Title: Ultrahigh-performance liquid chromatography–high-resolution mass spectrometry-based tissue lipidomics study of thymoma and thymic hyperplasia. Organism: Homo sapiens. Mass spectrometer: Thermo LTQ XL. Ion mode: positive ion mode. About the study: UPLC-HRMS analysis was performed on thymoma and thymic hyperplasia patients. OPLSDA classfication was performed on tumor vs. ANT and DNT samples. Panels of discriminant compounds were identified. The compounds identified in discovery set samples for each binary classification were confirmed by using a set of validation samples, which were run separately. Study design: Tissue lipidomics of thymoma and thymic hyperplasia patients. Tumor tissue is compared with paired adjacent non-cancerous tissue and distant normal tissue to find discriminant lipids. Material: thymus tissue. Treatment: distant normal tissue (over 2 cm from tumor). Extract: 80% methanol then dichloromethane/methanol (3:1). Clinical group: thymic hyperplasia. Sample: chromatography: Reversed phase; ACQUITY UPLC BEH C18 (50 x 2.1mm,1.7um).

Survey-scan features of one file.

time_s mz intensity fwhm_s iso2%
589 754.576 5.4e4 11 -
589 584.524 3.1e4 15 -
589 746.643 1.5e4 26 -
589 799.630 1.4e4 14 -
589 804.573 1.3e4 20 -
589 760.556 1.2e4 18 -
589 747.580 1.1e4 26 -
589 810.626 1.0e4 22 -
589 429.361 9.7e3 17 -
589 791.585 9.4e3 4 -
589 603.507 9.2e3 13 -
590 198.279 2.1e4 9 -
590 384.337 2.0e4 22 -
590 770.646 1.9e4 19 -
590 780.591 1.4e4 16 -
590 966.060 8.5e3 13 -
592 823.639 3.2e4 22 -
592 524.539 2.2e4 12 -
592 767.687 1.7e4 37 -
592 773.608 1.5e4 20 -
593 771.650 1.0e4 15 -
593 786.551 9.0e3 14 -
593 800.571 8.6e3 4 -
593 585.528 8.2e3 19 -
594 384.333 1.2e4 7 -
594 771.645 1.1e4 14 -
594 770.659 9.5e3 13 -
595 740.559 2.0e4 15 -
595 760.609 1.8e4 5 -
595 772.642 1.7e4 7 -
595 787.630 1.6e4 5 -
595 431.412 1.6e4 19 -
595 890.624 8.6e3 8 -
595 102.128 8.5e3 10 -
595 882.605 8.2e3 40 -
595 151.035 8.0e3 11 -
595 604.504 8.0e3 7 -
596 111.091 1.5e4 16 -
596 744.535 1.1e4 7 -
596 891.614 8.8e3 16 -
597 788.626 1.7e4 26 -
597 746.580 1.6e4 4 -
597 603.515 1.1e4 23 -
597 812.650 1.0e4 19 -
598 773.643 1.3e4 13 -
598 812.562 1.1e4 7 -
599 429.353 8.3e3 6 -
600 676.527 2.8e4 13 -
600 890.609 1.4e4 18 -
600 251.144 1.2e4 12 -
600 966.041 8.3e3 6 -
601 754.588 9.5e3 7 -
602 338.332 1.6e4 32 -
603 796.588 1.2e4 23 -
604 595.613 1.7e4 14 -
604 200.146 1.7e4 18 -
605 752.539 5.7e4 6 -
605 848.651 3.4e4 13 -
605 786.662 1.2e4 8 -
605 933.895 1.1e4 11 -
605 760.620 9.1e3 14 -
606 771.631 2.4e4 18 -
606 752.662 1.3e4 9 -
606 677.531 9.9e3 18 -
606 966.051 9.2e3 9 -
606 774.540 3.8e4 17 -
606 752.606 2.4e4 12 -
606 198.279 2.4e4 21 -
606 200.143 1.7e4 6 -
606 752.487 1.5e4 8 -
606 752.460 1.3e4 13 -
606 702.508 1.0e4 4 -
606 702.490 9.2e3 15 -
606 740.566 8.6e3 11 -
607 752.513 2.6e4 15 -
607 752.617 2.4e4 11 -
607 752.499 2.3e4 14 -
607 752.653 1.2e4 17 -
607 429.358 1.1e4 10 -
607 752.680 1.1e4 14 -
607 752.449 1.1e4 11 -
607 800.566 1.0e4 9 -
608 753.587 2.7e4 19 -
608 198.280 2.5e4 9 -
608 786.575 2.1e4 13 -
608 779.597 1.1e4 6 -
608 751.555 1.0e4 11 -
608 576.571 9.5e3 13 -
608 188.393 8.0e3 15 -
609 753.528 2.7e4 14 -
609 188.142 1.5e4 16 -
609 868.526 1.2e4 16 -
609 865.650 1.0e4 7 -
610 786.563 1.5e4 9 -
610 753.511 1.2e4 15 -
610 753.607 1.2e4 9 -
610 753.628 1.2e4 13 -
610 836.510 1.1e4 14 -
610 790.580 1.1e4 13 -
610 787.641 1.1e4 14 -
